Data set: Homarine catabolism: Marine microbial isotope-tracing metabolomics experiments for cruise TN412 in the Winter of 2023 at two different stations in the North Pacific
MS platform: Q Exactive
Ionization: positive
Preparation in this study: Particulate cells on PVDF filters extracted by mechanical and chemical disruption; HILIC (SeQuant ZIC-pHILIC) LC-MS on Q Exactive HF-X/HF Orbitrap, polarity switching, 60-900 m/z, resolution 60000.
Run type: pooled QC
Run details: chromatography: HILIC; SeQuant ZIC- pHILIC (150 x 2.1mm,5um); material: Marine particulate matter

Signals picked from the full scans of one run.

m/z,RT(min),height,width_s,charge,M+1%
234.077,11.60,9.1e5,14,-,-
130.047,11.60,3.0e5,9,-,-
258.110,11.62,3.2e7,10,1,9
280.092,11.62,2.4e6,9,1,9
206.102,11.62,1.3e6,10,1,9
104.107,11.62,9.6e5,11,1,6
203.053,11.68,1.0e6,20,1,7
83.061,11.70,4.1e5,32,1,6
309.041,11.70,3.6e5,116,-,-
92.037,11.73,5.7e5,47,-,-
303.118,11.74,7.1e5,10,1,14
62.061,11.74,4.9e5,56,-,-
209.048,11.76,6.6e6,10,1,8
122.006,11.79,4.6e5,58,-,-
74.097,11.85,1.2e6,52,1,5
275.071,11.87,4.4e6,11,1,9
282.118,11.88,6.9e5,11,1,12
114.092,11.88,4.4e5,17,-,-
130.050,11.90,3.2e6,10,1,7
148.073,11.90,5.2e5,10,1,8
147.076,11.91,5.6e6,10,1,7
84.045,11.93,9.4e5,10,1,5
286.113,11.93,6.5e5,9,1,12
83.061,11.93,4.0e5,17,-,-
291.068,11.94,4.1e5,10,1,10
333.129,11.96,6.0e6,10,1,14
133.061,12.02,3.0e5,11,-,-
128.954,12.07,9.0e5,75,-,-
114.092,12.07,3.9e5,13,-,-
186.944,12.20,4.3e5,75,-,-
365.105,12.20,3.2e5,12,1,15
296.045,12.21,5.2e5,218,-,-
90.055,12.23,5.2e5,8,1,5
148.060,12.27,9.1e5,9,1,6
104.071,12.29,1.7e6,13,1,4
62.061,12.29,4.2e5,46,-,-
86.061,12.29,3.3e5,11,-,-
114.092,12.34,3.8e5,10,-,-
106.050,12.35,3.8e5,6,-,-
114.092,12.42,3.8e5,6,-,-
